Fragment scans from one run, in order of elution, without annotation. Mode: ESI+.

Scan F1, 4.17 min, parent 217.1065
Ion m/z	Rel. Int.
83.0497	0.13
87.0455	0.04
89.0603	0.08
101.0603	0.10
111.0444	0.40
127.0769	0.05
129.0547	0.19
155.0701	0.92
156.0761	0.09
172.9546	0.05
173.0808	0.66
174.0866	0.06
194.9440	0.06
199.0996	0.07
217.1060	1.00

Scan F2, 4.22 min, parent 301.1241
Ion m/z	Rel. Int.
81.0710	0.07
84.9606	0.05
122.8916	0.03
163.1176	0.04
219.7772	0.04
301.1252	1.00

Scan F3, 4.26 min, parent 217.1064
Ion m/z	Rel. Int.
83.0505	0.14
87.0455	0.06
89.0247	0.04
89.0602	0.06
101.0601	0.09
111.0443	0.42
127.0754	0.07
128.1451	0.04
129.0546	0.19
155.0701	1.00
156.0761	0.10
172.9538	0.06
173.0807	0.65
174.0846	0.09
194.9468	0.04
199.0962	0.08
217.1061	1.00

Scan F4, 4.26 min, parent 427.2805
Ion m/z	Rel. Int.
81.0705	0.07
84.0819	0.07
86.9750	0.08
90.8761	0.08
123.1186	0.41
140.0691	0.10
140.1449	0.13
210.7652	0.07
258.1725	0.20
267.2368	0.07
380.2868	0.09
427.2791	1.00

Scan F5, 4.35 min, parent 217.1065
Ion m/z	Rel. Int.
83.0497	0.15
87.0455	0.05
89.0602	0.07
101.0601	0.12
111.0443	0.48
112.0492	0.04
127.0770	0.06
129.0547	0.21
155.0701	1.00
156.0737	0.12
172.9543	0.04
173.0808	0.58
174.0844	0.06
199.0995	0.08
217.1062	0.82

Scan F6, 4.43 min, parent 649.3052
Ion m/z	Rel. Int.
111.0456	0.13
155.0701	1.00
156.0758	0.04
173.0808	0.23
217.1104	0.25
605.2903	0.04
649.3033	0.19

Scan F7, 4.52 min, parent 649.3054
Ion m/z	Rel. Int.
111.0456	0.10
155.0723	1.00
156.0758	0.10
173.0808	0.25
217.1068	0.32
389.1845	0.06
649.3072	0.26

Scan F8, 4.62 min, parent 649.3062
Ion m/z	Rel. Int.
83.0503	0.05
111.0456	0.13
129.0566	0.04
155.0702	1.00
156.0756	0.09
173.0833	0.24
217.1070	0.33
605.2899	0.08
649.3084	0.20

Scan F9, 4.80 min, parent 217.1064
Ion m/z	Rel. Int.
83.0497	0.14
87.0454	0.04
89.0602	0.08
101.0612	0.12
111.0443	0.47
127.0757	0.06
129.0547	0.24
155.0702	1.00
156.0737	0.12
173.0808	0.67
174.0841	0.06
199.0994	0.08
217.1063	0.93

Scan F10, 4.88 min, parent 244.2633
Ion m/z	Rel. Int.
83.0506	0.06
84.9610	0.06
111.0455	0.14
114.0917	0.87
118.0878	0.13
155.0724	0.41
158.1199	0.14
163.1496	0.04
173.0829	0.04
226.1817	0.05
244.2632	1.00

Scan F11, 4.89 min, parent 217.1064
Ion m/z	Rel. Int.
83.0497	0.15
85.0654	0.05
89.0611	0.09
101.0601	0.14
111.0443	0.49
127.0755	0.06
129.0547	0.23
155.0701	1.00
156.0757	0.12
173.0808	0.73
174.0844	0.06
199.0963	0.08
217.1063	0.92

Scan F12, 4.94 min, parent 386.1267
Ion m/z	Rel. Int.
108.0458	0.06
133.0872	0.03
156.0137	0.04
157.0502	0.03
166.0087	0.03
215.0951	0.04
229.1079	0.46
230.1155	0.28
231.1276	0.21
270.0721	0.03
386.1275	1.00

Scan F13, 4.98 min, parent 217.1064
Ion m/z	Rel. Int.
83.0497	0.14
87.0455	0.04
89.0611	0.07
101.0602	0.12
111.0444	0.42
127.0772	0.06
129.0547	0.19
155.0702	1.00
156.0758	0.10
173.0808	0.59
174.0844	0.08
199.0972	0.07
217.1100	0.81

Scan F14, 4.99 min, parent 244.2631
Ion m/z	Rel. Int.
111.0451	0.08
114.0916	0.87
118.0879	0.14
155.0702	0.44
158.1191	0.12
226.1833	0.13
244.2633	1.00

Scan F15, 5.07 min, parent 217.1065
Ion m/z	Rel. Int.
83.0497	0.14
87.0454	0.04
89.0612	0.07
101.0601	0.12
111.0456	0.47
112.0492	0.05
127.0755	0.08
129.0547	0.21
155.0702	1.00
156.0759	0.11
173.0808	0.71
174.0866	0.06
199.0963	0.09
217.1062	0.88

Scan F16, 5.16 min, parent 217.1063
Ion m/z	Rel. Int.
83.0497	0.12
89.0601	0.07
101.0611	0.10
111.0443	0.44
127.0755	0.05
129.0548	0.19
155.0701	1.00
156.0735	0.10
173.0832	0.59
174.0842	0.07
199.0994	0.08
217.1061	0.81

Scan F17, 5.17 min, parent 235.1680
Ion m/z	Rel. Int.
84.9609	0.16
87.0452	0.13
99.9885	0.55
101.0610	0.17
111.0443	0.61
117.9978	0.85
126.1044	0.11
129.0564	0.37
136.0091	0.22
136.0882	0.13
153.1154	0.12
155.0723	0.82
173.0808	1.00
177.1153	0.12
179.1086	0.19
206.9817	0.41
213.9260	0.67
217.1097	0.36

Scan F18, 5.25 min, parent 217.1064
Ion m/z	Rel. Int.
83.0497	0.15
87.0454	0.05
89.0602	0.06
101.0601	0.11
111.0443	0.44
127.0754	0.06
129.0548	0.19
155.0701	1.00
156.0734	0.12
173.0808	0.64
174.0868	0.05
199.0963	0.08
217.1061	0.90

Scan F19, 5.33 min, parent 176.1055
Ion m/z	Rel. Int.
82.0531	0.68
83.0617	0.07
88.0222	0.11
91.0558	0.08
94.0540	0.12
95.0619	0.32
108.0686	0.15
119.0493	0.32
120.0572	0.12
134.0730	0.51
135.0792	0.92
136.0877	0.18
137.0839	0.09
149.0254	0.12
149.0841	0.09
161.0843	0.13
172.9525	0.12
176.1057	1.00

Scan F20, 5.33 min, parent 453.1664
Ion m/z	Rel. Int.
85.0483	0.01
142.9415	0.01
201.9287	0.01
250.0159	0.01
354.4251	0.01
367.0902	0.01
413.0756	0.01
413.2739	0.01
453.1669	1.00

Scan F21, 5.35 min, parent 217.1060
Ion m/z	Rel. Int.
83.0505	0.14
87.0456	0.05
89.0248	0.04
89.0611	0.11
101.0611	0.11
111.0456	0.49
112.0491	0.04
127.0756	0.06
129.0546	0.20
155.0701	1.00
156.0759	0.11
173.0807	0.68
174.0868	0.06
199.0992	0.08
217.1061	0.95

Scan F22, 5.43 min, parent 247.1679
Ion m/z	Rel. Int.
107.0870	0.05
124.0871	1.00
125.0908	0.07
135.0804	0.09
159.1189	0.07
169.0518	0.08
201.1305	0.05
205.1618	0.19
229.1624	0.06
247.1686	0.32

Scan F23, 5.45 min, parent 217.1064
Ion m/z	Rel. Int.
83.0497	0.15
83.0869	0.04
85.0662	0.05
89.0602	0.09
101.0613	0.11
111.0443	0.40
127.0753	0.07
129.0563	0.18
155.0702	1.00
156.0736	0.10
172.9538	0.07
173.0808	0.63
174.0872	0.05
199.0996	0.08
217.1060	0.98

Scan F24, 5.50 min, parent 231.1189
Ion m/z	Rel. Int.
83.0868	0.22
84.9608	0.62
85.0295	0.33
87.0456	0.18
97.1023	0.23
102.9714	0.19
129.0558	0.17
133.0670	0.17
171.0675	1.00
173.0829	0.21
174.1300	0.78
190.1118	0.25
192.9130	0.38
198.2475	0.18
201.9390	0.18

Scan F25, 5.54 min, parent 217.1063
Ion m/z	Rel. Int.
83.0497	0.15
87.0454	0.05
89.0246	0.04
89.0611	0.10
101.0612	0.11
111.0443	0.44
127.0770	0.06
129.0547	0.18
155.0702	1.00
156.0759	0.11
173.0808	0.63
174.0842	0.08
199.0964	0.07
217.1060	0.95

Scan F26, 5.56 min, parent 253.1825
Ion m/z	Rel. Int.
89.0603	0.14
95.0870	0.08
97.0300	0.08
103.0770	0.13
109.1024	0.06
123.0455	0.08
133.0877	0.08
141.0546	0.47
179.1069	0.16
195.1408	0.12
197.1171	1.00
198.1207	0.19
253.1795	0.19

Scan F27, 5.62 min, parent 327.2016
Ion m/z	Rel. Int.
89.0610	0.07
95.0866	0.07
95.8841	0.05
98.9853	0.09
102.0145	0.04
123.0806	1.00
124.0853	0.07
130.9399	0.07
133.0340	0.05
133.0878	0.05
139.9890	0.05
149.0731	0.29
271.1490	0.31
272.1509	0.05
287.1617	0.05
327.1984	0.62

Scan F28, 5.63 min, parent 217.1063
Ion m/z	Rel. Int.
83.0505	0.14
85.0661	0.04
87.0455	0.05
89.0602	0.07
101.0602	0.12
111.0456	0.44
112.0488	0.04
127.0771	0.05
129.0548	0.21
155.0702	0.96
156.0739	0.10
172.9548	0.06
173.0808	0.60
174.0845	0.07
199.0962	0.09
217.1060	1.00

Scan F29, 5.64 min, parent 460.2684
Ion m/z	Rel. Int.
119.0872	1.00
120.0907	0.13
135.0809	0.22
281.1418	0.04
391.1530	0.06

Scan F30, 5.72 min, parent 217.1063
Ion m/z	Rel. Int.
83.0497	0.15
87.0446	0.07
89.0610	0.05
101.0601	0.11
111.0456	0.39
127.0771	0.07
129.0546	0.19
155.0702	1.00
156.0738	0.11
172.9544	0.05
173.0808	0.61
174.0842	0.09
199.0965	0.09
217.1057	1.00

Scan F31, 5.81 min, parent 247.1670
Ion m/z	Rel. Int.
124.0871	1.00
125.0907	0.08
148.0888	0.05
165.1156	0.04
247.1686	0.12

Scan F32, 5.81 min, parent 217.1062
Ion m/z	Rel. Int.
83.0505	0.13
85.0663	0.07
89.0612	0.07
101.0602	0.12
111.0443	0.41
112.0487	0.04
127.0772	0.06
129.0547	0.19
155.0702	0.99
156.0739	0.10
172.9545	0.06
173.0808	0.59
174.0866	0.06
199.0964	0.08
217.1095	1.00

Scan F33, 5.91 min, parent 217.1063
Ion m/z	Rel. Int.
83.0498	0.14
87.0456	0.05
89.0611	0.06
101.0612	0.13
111.0456	0.40
129.0548	0.20
155.0702	1.00
156.0757	0.10
172.9549	0.05
173.0833	0.68
174.0870	0.06
199.0996	0.08
217.1059	1.00

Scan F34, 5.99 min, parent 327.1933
Ion m/z	Rel. Int.
89.0608	1.00
95.0171	0.58
133.0876	0.43
221.0040	0.52
223.0330	0.44
233.9019	0.52
283.0791	0.50
283.1188	0.68

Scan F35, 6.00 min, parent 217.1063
Ion m/z	Rel. Int.
83.0497	0.14
89.0605	0.08
101.0602	0.10
111.0457	0.38
127.0768	0.06
129.0547	0.18
155.0703	0.87
156.0757	0.08
172.9548	0.05
173.0808	0.61
174.0869	0.06
199.0996	0.07
217.1058	1.00

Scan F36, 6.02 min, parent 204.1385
Ion m/z	Rel. Int.
84.9608	0.02
93.0711	0.01
109.1023	0.01
113.9640	0.15
116.0542	0.01
121.1027	0.01
124.0878	0.01
131.9760	0.09
139.9836	0.01
145.1031	0.01
145.9213	0.01
147.1183	0.01
148.0883	0.02
149.0235	0.06
154.9917	0.02
187.1512	0.01
189.1174	0.03
204.1382	1.00

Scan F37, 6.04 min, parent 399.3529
Ion m/z	Rel. Int.
85.1027	0.06
101.0610	0.07
111.0453	0.12
129.0561	0.07
147.0671	0.20
172.1355	0.13
284.2645	0.12
296.2944	1.00
297.3031	0.28

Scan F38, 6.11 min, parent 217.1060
Ion m/z	Rel. Int.
83.0496	0.13
89.0610	0.06
101.0612	0.09
111.0443	0.44
129.0547	0.22
155.0701	1.00
156.0759	0.09
172.9548	0.07
173.0807	0.61
174.0867	0.08
199.0988	0.06
217.1057	1.00

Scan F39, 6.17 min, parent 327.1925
Ion m/z	Rel. Int.
75.0850	0.43
95.0169	0.86
95.0867	0.62
133.0874	0.55
226.7626	0.59
233.0384	1.00
281.1928	0.95
311.2075	0.80

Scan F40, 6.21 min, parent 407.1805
Ion m/z	Rel. Int.
80.9489	0.06
83.8867	0.06
100.0257	0.05
141.9572	0.05
155.0721	0.31
173.0829	0.11
389.1796	0.42
407.1812	1.00

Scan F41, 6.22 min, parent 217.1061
Ion m/z	Rel. Int.
83.0505	0.16
87.0453	0.04
89.0602	0.09
101.0600	0.13
111.0443	0.40
127.0769	0.04
129.0547	0.18
155.0701	0.85
156.0735	0.11
172.9547	0.05
173.0807	0.58
173.1022	0.04
174.0843	0.07
199.0967	0.08
217.1058	1.00

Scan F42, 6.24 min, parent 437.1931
Ion m/z	Rel. Int.
86.9955	0.02
89.0617	0.03
97.0461	0.03
140.0698	0.12
217.0945	0.03
266.2882	0.06
437.1923	1.00

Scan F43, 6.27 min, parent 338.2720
Ion m/z	Rel. Int.
109.1025	0.08
189.1664	0.08
257.2302	0.09
263.2052	0.08
275.2413	0.16
285.2261	0.18
286.2285	0.04
303.2316	1.00
304.2349	0.31
321.2420	0.33
322.2504	0.10

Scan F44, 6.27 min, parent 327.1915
Ion m/z	Rel. Int.
81.0712	0.42
82.9127	0.36
83.0690	0.35
89.0608	0.62
95.0168	1.00
98.9855	0.73
119.8453	0.40
133.0871	0.75
238.9985	0.45
249.7802	0.44
280.1210	0.47
281.1934	0.58
285.1873	0.58
310.3155	0.65

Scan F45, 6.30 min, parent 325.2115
Ion m/z	Rel. Int.
80.9488	0.01
89.0608	0.02
95.0168	0.02
95.0870	0.01
109.1024	0.01
121.1028	0.01
126.1480	0.01
137.1342	0.01
143.0414	0.02
151.0867	0.01
225.0519	0.01
229.2692	0.01
246.8341	0.01
281.1915	0.01
283.1675	0.01
285.1866	0.02
307.2289	0.01
325.2130	1.00

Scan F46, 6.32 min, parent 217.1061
Ion m/z	Rel. Int.
83.0497	0.14
89.0612	0.08
101.0612	0.09
111.0456	0.44
119.0863	0.03
127.0769	0.06
129.0546	0.16
155.0701	0.85
156.0760	0.09
172.9547	0.05
173.0807	0.55
173.1019	0.04
174.0868	0.07
199.0995	0.05
217.1057	1.00

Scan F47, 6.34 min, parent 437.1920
Ion m/z	Rel. Int.
140.0696	0.07
155.0719	0.04
156.0753	0.04
191.0697	0.04
437.1931	1.00

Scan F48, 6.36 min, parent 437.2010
Ion m/z	Rel. Int.
86.9179	0.65
139.0761	1.00
143.8793	0.90
261.0277	0.80

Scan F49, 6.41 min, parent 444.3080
Ion m/z	Rel. Int.
83.0869	0.16
89.0609	0.06
98.9854	0.07
101.0966	0.28
143.0116	0.05
199.0728	1.00
200.0794	0.05
299.1615	0.79
300.1682	0.07
399.2500	0.50
400.2620	0.13

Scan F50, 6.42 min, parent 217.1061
Ion m/z	Rel. Int.
83.0498	0.13
89.0612	0.08
101.0602	0.10
111.0457	0.43
112.0487	0.04
127.0769	0.05
129.0547	0.21
155.0702	0.89
156.0737	0.08
173.0808	0.59
174.0862	0.05
182.1090	0.04
199.0994	0.09
217.1058	1.00

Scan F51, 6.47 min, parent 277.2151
Ion m/z	Rel. Int.
80.9484	0.07
81.0712	0.04
95.0869	0.06
119.0872	0.05
149.0233	1.00
173.0836	0.04
235.1691	0.18
236.1763	0.04
259.2090	0.04

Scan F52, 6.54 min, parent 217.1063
Ion m/z	Rel. Int.
83.0497	0.12
89.0604	0.07
101.0600	0.10
111.0443	0.37
127.0772	0.05
129.0547	0.16
155.0702	0.82
156.0739	0.09
172.9547	0.04
173.0809	0.54
174.0863	0.06
199.0964	0.07
217.1057	1.00

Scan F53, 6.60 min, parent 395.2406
Ion m/z	Rel. Int.
91.0555	0.25
253.0786	0.06
271.0887	0.04
297.0689	0.12
303.2339	0.13
327.2343	0.05
349.2349	0.34
350.2432	0.15
359.4445	0.03
395.2393	1.00

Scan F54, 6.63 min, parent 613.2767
Ion m/z	Rel. Int.
301.1414	0.20
335.1250	1.00
336.1286	0.29

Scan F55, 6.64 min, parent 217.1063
Ion m/z	Rel. Int.
83.0497	0.15
85.0661	0.04
89.0611	0.06
101.0600	0.12
111.0443	0.36
129.0547	0.20
155.0702	0.91
156.0760	0.10
173.0808	0.61
174.0867	0.07
199.0965	0.09
217.1059	1.00

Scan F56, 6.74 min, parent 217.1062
Ion m/z	Rel. Int.
83.0497	0.12
85.0659	0.04
89.0603	0.07
101.0602	0.10
111.0443	0.41
112.0490	0.04
127.0769	0.04
129.0548	0.17
155.0724	0.83
156.0737	0.09
173.0833	0.58
174.0866	0.06
199.0963	0.07
217.1058	1.00

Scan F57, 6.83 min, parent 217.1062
Ion m/z	Rel. Int.
83.0498	0.12
85.0662	0.04
87.0453	0.04
89.0601	0.08
101.0602	0.10
111.0443	0.36
127.0771	0.04
129.0563	0.18
155.0701	0.83
156.0758	0.09
173.0808	0.55
174.0867	0.04
199.0965	0.08
217.1057	1.00

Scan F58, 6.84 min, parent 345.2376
Ion m/z	Rel. Int.
80.9491	0.02
85.9431	0.01
95.0869	0.01
109.1026	0.01
155.0723	0.06
173.0829	0.02
174.1294	0.02
283.1628	0.06
301.1730	0.05
301.2203	0.02
323.2475	0.02
345.2380	1.00

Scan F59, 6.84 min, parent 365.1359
Ion m/z	Rel. Int.
88.0769	0.05
114.0497	0.03
116.8742	0.03
118.9874	0.03
123.0475	0.05
156.8243	0.03
173.0821	0.04
213.7777	0.04
257.2293	0.03
303.2368	0.15
323.2547	0.05
325.2136	0.44
341.2589	0.05
342.2607	0.05
343.2597	0.05
349.1910	0.04
365.1360	1.00

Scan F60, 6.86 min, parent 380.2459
Ion m/z	Rel. Int.
80.9484	0.16
89.0612	0.05
195.1256	0.05
321.2160	0.30
322.2183	0.05
339.1840	0.05
339.2204	1.00
340.2240	0.23
345.2434	0.07
357.2309	0.58
358.2334	0.18
375.2402	0.09

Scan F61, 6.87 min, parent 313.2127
Ion m/z	Rel. Int.
91.0547	0.65
149.0252	0.27
149.0596	0.11
268.1010	0.05
313.2129	1.00

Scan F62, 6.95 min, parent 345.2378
Ion m/z	Rel. Int.
90.9780	0.01
95.0867	0.01
131.1516	0.01
155.0715	0.02
174.1296	0.02
239.0399	0.02
260.1984	0.01
269.2301	0.02
283.1631	0.06
287.2401	0.02
299.2018	0.03
301.1719	0.02
317.8816	0.01
345.2381	1.00

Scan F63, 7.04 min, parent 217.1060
Ion m/z	Rel. Int.
83.0505	0.13
89.0612	0.08
101.0602	0.09
111.0443	0.39
127.0770	0.05
129.0548	0.17
129.0711	0.04
155.0702	0.79
156.0760	0.10
173.0807	0.52
174.0842	0.07
199.0996	0.05
217.1094	1.00

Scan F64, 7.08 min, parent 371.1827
Ion m/z	Rel. Int.
83.0864	0.04
124.0883	0.10
177.1145	0.06
259.0574	0.46
268.2670	0.08
326.2239	0.06
329.2418	0.24
371.1877	1.00

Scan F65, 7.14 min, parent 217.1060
Ion m/z	Rel. Int.
80.9491	0.05
83.0498	0.14
87.0455	0.05
89.0611	0.08
101.0612	0.09
111.0456	0.37
129.0547	0.18
155.0702	0.96
156.0737	0.10
173.0807	0.60
174.0865	0.07
199.0987	0.06
217.1058	1.00

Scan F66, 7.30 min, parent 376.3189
Ion m/z	Rel. Int.
89.0611	0.14
133.0871	0.07
195.1247	0.05
330.2439	0.05
337.2111	0.16
355.2162	0.23
376.3185	1.00

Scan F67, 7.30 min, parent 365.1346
Ion m/z	Rel. Int.
88.0766	0.03
303.2348	0.05
305.2504	0.04
325.2130	0.51
337.2102	0.04
365.1357	1.00

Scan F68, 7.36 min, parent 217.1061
Ion m/z	Rel. Int.
80.9493	0.07
83.0498	0.11
87.0454	0.05
89.0611	0.07
101.0612	0.09
111.0443	0.42
127.0768	0.06
129.0547	0.24
155.0724	0.81
156.0739	0.08
173.0808	0.54
174.0865	0.05
199.0996	0.08
217.1095	1.00

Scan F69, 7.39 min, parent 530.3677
Ion m/z	Rel. Int.
85.1023	0.21
89.0604	1.00
89.9357	0.10
121.0665	0.62
133.0874	0.77
164.8862	0.12
165.0932	0.48
177.1143	0.18
205.1086	0.13
247.2084	0.41
271.1583	0.11
279.9952	0.11
291.2367	0.59
359.2068	0.89
360.9308	0.13
415.1440	0.13
485.3574	0.15
530.3729	0.44

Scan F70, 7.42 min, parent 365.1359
Ion m/z	Rel. Int.
116.9738	0.05
155.0722	0.06
174.9912	0.11
177.0078	0.07
189.0063	0.07
283.1732	0.05
299.1333	0.08
301.1520	0.30
302.1532	0.06
303.1497	0.09
303.2354	0.09
319.1637	0.21
321.1604	0.06
325.2149	0.50
365.1359	1.00

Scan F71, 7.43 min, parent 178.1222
Ion m/z	Rel. Int.
88.0222	0.07
91.0556	0.15
95.0618	0.03
116.9735	0.04
119.0493	0.48
120.0549	0.04
121.0665	0.03
136.0890	0.03
137.0822	0.19
138.1037	0.02
139.0995	0.03
155.9747	0.07
178.1252	1.00

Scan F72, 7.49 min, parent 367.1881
Ion m/z	Rel. Int.
116.9734	0.13
131.0018	0.09
145.0174	0.08
158.9972	0.09
173.0106	0.24
174.9924	0.23
177.0055	0.19
187.0291	0.08
189.0057	0.26
203.0243	0.10
303.1517	0.30
304.1554	0.08
305.1473	0.11
321.1571	0.34
323.1523	0.11
327.2289	1.00
328.2377	0.10
339.1668	0.15

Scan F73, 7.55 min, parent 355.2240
Ion m/z	Rel. Int.
79.0220	0.12
93.0381	0.32
95.0174	0.66
95.0869	0.09
117.0744	0.31
131.0902	0.29
218.8710	0.12
269.1542	0.09
308.8995	1.00
309.1880	0.10
309.2223	0.25
309.9061	0.38
310.9053	0.09
315.2350	0.28
326.9155	0.25
331.3070	0.12
331.9203	0.31
332.3088	0.12

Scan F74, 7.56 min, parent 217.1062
Ion m/z	Rel. Int.
80.9492	0.07
83.0496	0.13
89.0613	0.07
101.0601	0.10
111.0456	0.38
129.0546	0.18
155.0701	0.87
156.0757	0.11
173.0807	0.62
174.0868	0.06
199.0964	0.09
217.1057	1.00

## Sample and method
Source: Homo sapiens
Acquired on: Q Exactive
Preparation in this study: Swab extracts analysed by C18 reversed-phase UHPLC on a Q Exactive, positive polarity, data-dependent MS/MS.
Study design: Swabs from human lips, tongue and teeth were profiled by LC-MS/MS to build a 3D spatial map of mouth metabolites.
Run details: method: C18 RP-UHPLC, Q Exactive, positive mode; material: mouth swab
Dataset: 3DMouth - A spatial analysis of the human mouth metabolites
